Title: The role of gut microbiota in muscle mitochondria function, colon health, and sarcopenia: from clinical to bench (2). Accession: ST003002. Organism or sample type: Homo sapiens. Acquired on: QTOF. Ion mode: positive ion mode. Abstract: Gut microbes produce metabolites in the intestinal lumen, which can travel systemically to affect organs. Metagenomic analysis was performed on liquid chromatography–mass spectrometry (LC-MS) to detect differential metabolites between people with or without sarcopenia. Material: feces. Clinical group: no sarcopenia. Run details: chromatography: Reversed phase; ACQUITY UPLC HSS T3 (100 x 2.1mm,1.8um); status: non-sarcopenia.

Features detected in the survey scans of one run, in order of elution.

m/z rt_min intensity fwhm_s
293.172 6.09 3.3e2 15
336.236 6.10 2.5e2 4
283.190 6.11 6.3e2 35
661.426 6.11 4.5e2 2
311.221 6.11 3.7e2 13
307.263 6.12 1.1e3 2
301.155 6.12 1.1e3 3
289.252 6.12 5.1e2 2
592.320 6.14 2.5e2 4
363.190 6.15 6.6e2 2
107.967 6.15 3.1e2 8
333.181 6.16 9.0e2 7
263.162 6.16 5.5e2 23
298.144 6.18 9.0e2 4
145.123 6.22 5.2e2 4
306.086 6.22 3.7e2 3
222.170 6.23 1.1e3 6
89.060 6.23 8.6e2 7
287.134 6.23 4.4e2 3
385.114 6.24 4.2e2 3
322.141 6.25 3.4e2 2
323.183 6.26 8.2e2 43
361.175 6.26 3.7e2 2
377.229 6.26 4.1e2 6
575.254 6.31 1.1e3 3
130.159 6.31 3.8e2 20
267.196 6.32 4.5e2 32
253.179 6.33 3.0e2 4
260.258 6.34 3.3e2 5
281.173 6.35 3.6e2 24
227.164 6.36 2.9e2 7
230.248 6.36 9.2e2 3
226.180 6.36 6.4e2 2
300.159 6.38 3.6e2 3
355.263 6.39 7.8e2 3
391.284 6.39 4.3e2 2
298.144 6.39 4.2e2 4
107.967 6.40 3.2e2 16
326.034 6.41 1.1e3 3
328.032 6.41 8.8e2 3
515.369 6.42 3.9e2 2
406.352 6.43 6.3e2 3
401.214 6.43 3.9e2 3
341.193 6.43 2.4e2 5
377.230 6.46 4.5e2 8
363.251 6.46 3.2e2 2
223.170 6.49 5.8e2 55
353.230 6.49 4.9e2 31
338.967 6.49 4.8e2 147
227.164 6.50 2.7e2 4
241.179 6.53 5.6e2 35
473.362 6.53 5.2e2 2
493.388 6.54 6.4e2 3
302.216 6.55 5.3e2 4
369.224 6.55 2.8e2 9
301.215 6.56 6.6e2 4
475.377 6.56 4.9e2 3
319.227 6.56 7.7e2 3
359.219 6.56 7.6e2 3
263.162 6.56 5.2e2 26
253.216 6.58 2.7e2 3
364.269 6.60 3.0e2 3
313.237 6.60 2.9e2 11
193.050 6.61 7.9e2 2
251.181 6.61 6.8e2 9
419.240 6.61 4.5e2 3
187.065 6.61 2.8e2 5
67.054 6.61 2.5e2 4
95.086 6.63 9.5e2 11
211.169 6.63 7.6e2 10
306.206 6.63 6.0e2 2
175.148 6.63 5.7e2 11
365.193 6.63 3.5e2 6
357.203 6.64 8.1e2 2
193.159 6.64 7.0e2 7
109.101 6.64 3.9e2 16
266.152 6.64 3.4e2 2
299.200 6.65 8.9e2 3
317.212 6.65 6.6e2 3
272.259 6.66 1.1e3 4
254.247 6.66 6.9e2 4
203.033 6.67 4.1e2 3
395.146 6.68 5.3e2 2
573.240 6.68 3.4e2 2
456.367 6.69 9.0e2 3
158.153 6.69 7.9e2 3
385.310 6.69 3.7e2 2
364.268 6.69 3.3e2 5
473.361 6.69 2.8e2 2
300.159 6.71 1.1e3 3
291.194 6.72 2.9e2 5
328.248 6.73 8.8e2 57
363.251 6.73 4.1e2 2
281.173 6.73 3.0e2 5
347.182 6.73 2.6e2 6
321.169 6.74 4.1e2 2
573.238 6.75 4.5e2 2
429.224 6.78 8.4e2 3
371.222 6.78 4.1e2 3
93.070 6.78 4.1e2 4
407.242 6.78 3.2e2 2
289.216 6.79 1.1e3 3
187.148 6.79 8.5e2 3
159.117 6.79 8.3e2 4
189.163 6.79 5.8e2 3
91.055 6.79 3.5e2 2
209.153 6.79 2.6e2 3
94.041 6.80 4.3e2 107
133.102 6.80 4.2e2 2
119.085 6.80 3.5e2 2
439.356 6.83 4.8e2 2
349.199 6.84 8.1e2 4
629.402 6.84 6.9e2 3
221.154 6.84 2.9e2 5
353.230 6.85 3.7e2 9
89.060 6.86 3.5e2 3
97.065 6.86 3.4e2 3
263.162 6.87 3.0e2 14
333.203 6.88 7.4e2 63
426.321 6.89 7.3e2 3
424.305 6.90 3.8e2 2
340.050 6.90 3.7e2 3
359.182 6.90 9.1e2 3
392.279 6.90 3.5e2 4
277.179 6.92 4.9e2 4
655.274 6.92 3.6e2 3
210.186 6.93 5.4e2 3
323.183 6.94 3.4e2 17
369.224 6.95 4.0e2 16
298.273 6.97 5.6e2 4
356.279 6.98 7.5e2 3
307.264 7.00 3.4e2 2
287.236 7.00 8.6e2 3
253.216 7.02 6.7e2 28
157.974 7.02 3.4e2 15
268.263 7.03 6.3e2 6
293.210 7.04 9.6e2 66
346.258 7.04 8.2e2 31
362.290 7.04 6.4e2 3
269.212 7.04 4.6e2 9
365.267 7.04 4.4e2 3
283.190 7.04 3.0e2 13
458.347 7.04 2.6e2 3
409.257 7.05 5.4e2 4
375.214 7.05 4.9e2 3
337.235 7.05 2.5e2 7
227.164 7.07 6.0e2 5
255.195 7.07 3.8e2 28
367.245 7.08 9.7e2 7
309.242 7.09 3.9e2 5
357.279 7.09 3.2e2 3
280.263 7.10 4.6e2 4
130.159 7.10 3.2e2 38
133.102 7.10 2.8e2 3
269.225 7.10 1.1e3 4
189.091 7.10 9.9e2 3
345.240 7.10 9.9e2 4
491.297 7.10 5.6e2 2
93.070 7.10 3.7e2 4
377.207 7.11 7.3e2 3
209.154 7.11 6.9e2 3
149.132 7.11 2.8e2 4
305.246 7.12 9.2e2 5
311.221 7.12 5.6e2 46
161.132 7.13 4.8e2 3
119.085 7.13 3.1e2 4
271.241 7.14 1.0e3 3
470.383 7.14 4.8e2 8
163.148 7.14 3.7e2 2
107.086 7.14 3.2e2 4
351.214 7.15 8.5e2 7
281.247 7.15 3.9e2 3
431.241 7.15 4.6e2 2
292.264 7.17 5.1e2 3
205.195 7.19 1.1e3 3
121.101 7.19 5.5e2 8
228.196 7.19 4.3e2 9
364.269 7.19 3.9e2 24
189.163 7.19 3.6e2 6
237.184 7.19 2.5e2 3
359.219 7.19 8.6e2 4
298.274 7.20 1.1e3 4
280.263 7.21 5.3e2 5
289.293 7.22 2.6e2 3
348.259 7.23 4.9e2 2
373.274 7.24 6.2e2 3
477.393 7.25 4.4e2 2
286.238 7.27 3.1e2 3
369.224 7.27 2.7e2 5
291.268 7.28 9.5e2 3
208.170 7.28 6.2e2 3
300.289 7.28 6.0e2 4
377.229 7.28 4.7e2 7
287.238 7.29 3.5e2 2
285.221 7.31 7.6e2 4
475.303 7.31 5.3e2 3
81.070 7.32 1.1e3 6
135.117 7.32 9.8e2 5
233.154 7.32 8.5e2 4
249.185 7.32 7.8e2 3
215.143 7.32 4.8e2 3
77.039 7.32 3.9e2 3
123.116 7.32 3.2e2 2
390.357 7.33 7.3e2 3
105.070 7.33 5.8e2 5
239.164 7.33 4.6e2 6
95.086 7.34 1.1e3 5
119.086 7.34 8.8e2 5
91.055 7.34 6.5e2 4
383.217 7.34 5.3e2 3
149.133 7.34 5.2e2 4
79.055 7.34 3.4e2 4
109.101 7.34 8.2e2 5
93.070 7.34 7.3e2 5
107.086 7.34 6.2e2 5
161.132 7.34 5.5e2 3
175.149 7.34 3.5e2 3
133.102 7.34 3.4e2 3
99.081 7.34 3.2e2 2
127.112 7.34 2.6e2 2
437.193 7.35 1.1e3 3
432.237 7.35 5.2e2 2
147.117 7.35 4.1e2 3
315.253 7.37 6.3e2 3
286.238 7.39 3.2e2 2
338.968 7.40 4.7e2 30
330.264 7.41 5.5e2 4
228.197 7.41 3.0e2 2
369.225 7.41 2.8e2 9
529.890 7.41 2.8e2 4
335.219 7.42 8.6e2 6
575.253 7.42 4.8e2 3
327.007 7.44 3.3e2 3
337.235 7.44 1.1e3 4
279.232 7.45 7.1e2 4
287.237 7.45 6.2e2 3
305.248 7.45 5.3e2 5
345.240 7.45 5.3e2 3
130.159 7.45 3.9e2 18
369.133 7.47 3.2e2 4
531.228 7.48 1.1e3 3
363.250 7.49 4.9e2 5
583.252 7.49 9.2e2 4
269.212 7.49 8.9e2 12
155.070 7.49 3.2e2 5
319.226 7.50 1.0e3 3
359.219 7.50 7.2e2 3
281.247 7.50 5.4e2 10
286.275 7.50 3.0e2 5
529.889 7.52 3.0e2 4
291.193 7.53 7.3e2 21
157.974 7.53 4.7e2 23
375.289 7.55 4.2e2 2
343.225 7.57 3.3e2 3
421.317 7.58 9.0e2 3
789.465 7.58 5.7e2 2
434.311 7.58 3.3e2 3
474.226 7.59 7.3e2 3
407.301 7.59 4.3e2 3
107.967 7.59 3.4e2 22
346.258 7.62 3.7e2 2
309.204 7.62 2.7e2 3
94.041 7.63 4.3e2 12
426.262 7.64 3.3e2 2
498.243 7.65 1.0e3 3
309.257 7.65 9.5e2 3
882.501 7.65 6.2e2 2
337.252 7.65 3.6e2 3
597.236 7.66 6.9e2 3
557.244 7.67 5.4e2 3
307.263 7.69 9.8e2 3
269.211 7.69 9.2e2 23
440.336 7.69 4.1e2 10
346.258 7.69 3.5e2 2
291.193 7.70 7.0e2 24
827.466 7.70 5.5e2 2
446.253 7.72 5.9e2 4
397.201 7.72 4.5e2 2
714.492 7.73 8.6e2 3
107.086 7.73 7.7e2 3
473.264 7.73 6.5e2 3
295.117 7.73 5.9e2 3
846.440 7.73 5.6e2 2
91.055 7.73 1.1e3 4
328.248 7.76 4.6e2 39
287.237 7.76 4.2e2 4
158.997 7.76 4.0e2 60
490.352 7.77 5.1e2 3
372.311 7.77 4.6e2 4
289.253 7.78 5.6e2 3
347.256 7.78 9.6e2 3
303.232 7.78 8.7e2 4
335.219 7.79 9.2e2 8
389.268 7.79 8.7e2 3
371.258 7.79 6.6e2 2
309.205 7.79 5.5e2 34
343.224 7.79 4.1e2 2
440.277 7.80 3.6e2 2
81.070 7.80 3.5e2 7
282.279 7.80 2.3e2 3
330.264 7.81 3.6e2 3
466.352 7.82 5.8e2 7
157.974 7.82 5.4e2 36
346.258 7.82 4.3e2 29
398.242 7.82 2.3e2 4
327.159 7.83 6.6e2 2
517.350 7.83 5.4e2 11
422.326 7.84 9.3e2 8
439.357 7.84 4.4e2 2
393.261 7.87 6.5e2 3
311.221 7.87 4.6e2 36
332.279 7.87 3.6e2 15
338.968 7.88 4.4e2 27
351.214 7.88 5.6e2 22
94.041 7.88 3.7e2 6
599.393 7.90 6.1e2 3
289.252 7.90 2.8e2 4
104.993 7.91 7.5e2 35
240.987 7.91 3.0e2 10
517.385 7.91 2.8e2 2
432.160 7.93 8.2e2 3
251.201 7.93 7.2e2 17
89.060 7.93 2.9e2 4
95.085 7.93 3.5e2 12
361.234 7.94 5.9e2 4
119.085 7.95 7.3e2 3
453.168 7.96 5.6e2 4
228.129 7.97 4.4e2 35
462.258 7.99 1.0e3 4
466.352 8.00 2.9e2 2
310.039 8.01 7.6e2 3
312.036 8.01 4.6e2 3
360.103 8.01 2.5e2 2
130.159 8.03 3.5e2 29
345.240 8.04 1.1e3 3
189.164 8.05 3.6e2 2
91.055 8.05 3.3e2 3
95.086 8.06 5.9e2 5
367.299 8.06 4.5e2 2
187.148 8.06 4.5e2 2
107.086 8.06 3.9e2 3
149.133 8.06 3.8e2 3
109.101 8.07 8.0e2 4
123.117 8.07 7.0e2 4
482.401 8.07 5.9e2 5
105.070 8.07 5.4e2 3
81.070 8.07 5.4e2 10
163.148 8.07 3.3e2 3
121.101 8.07 2.9e2 3
398.326 8.08 1.0e3 9
119.085 8.09 6.0e2 7
432.238 8.10 5.1e2 3
433.331 8.10 4.2e2 2
277.180 8.11 4.6e2 3
332.279 8.11 3.2e2 11
386.326 8.11 3.1e2 6
459.346 8.11 2.7e2 4
357.278 8.12 8.1e2 2
312.159 8.12 3.6e2 2
349.199 8.13 3.9e2 2
422.326 8.13 7.5e2 6
491.372 8.14 7.3e2 3
466.352 8.14 4.4e2 5
299.258 8.14 4.2e2 4
94.041 8.15 4.4e2 53
261.221 8.15 4.1e2 3
478.230 8.15 3.5e2 2
217.196 8.17 4.4e2 2
207.174 8.17 3.7e2 2
529.889 8.19 3.8e2 34
262.981 8.21 5.7e2 35
107.967 8.21 5.0e2 34
339.250 8.22 6.7e2 4
520.340 8.22 3.7e2 2
158.997 8.22 2.9e2 5
313.123 8.23 7.5e2 2
347.185 8.23 5.7e2 2
193.050 8.23 4.1e2 2
338.968 8.23 3.2e2 5
319.224 8.23 1.1e3 12
279.232 8.24 8.0e2 12
261.221 8.25 4.9e2 2
418.389 8.25 4.6e2 2
378.300 8.25 3.9e2 2
237.222 8.26 8.0e2 2
347.256 8.26 7.2e2 2
473.239 8.27 7.9e2 2
411.329 8.27 4.1e2 3
490.246 8.27 3.2e2 3
929.479 8.28 7.8e2 4
945.452 8.29 3.2e2 3
339.268 8.30 9.4e2 4
375.289 8.31 9.8e2 5
500.265 8.32 1.1e3 3
300.289 8.32 3.5e2 3
783.574 8.33 1.0e3 2
373.273 8.34 8.5e2 3
830.641 8.34 6.2e2 2
355.262 8.35 4.4e2 2
476.305 8.36 9.9e2 3
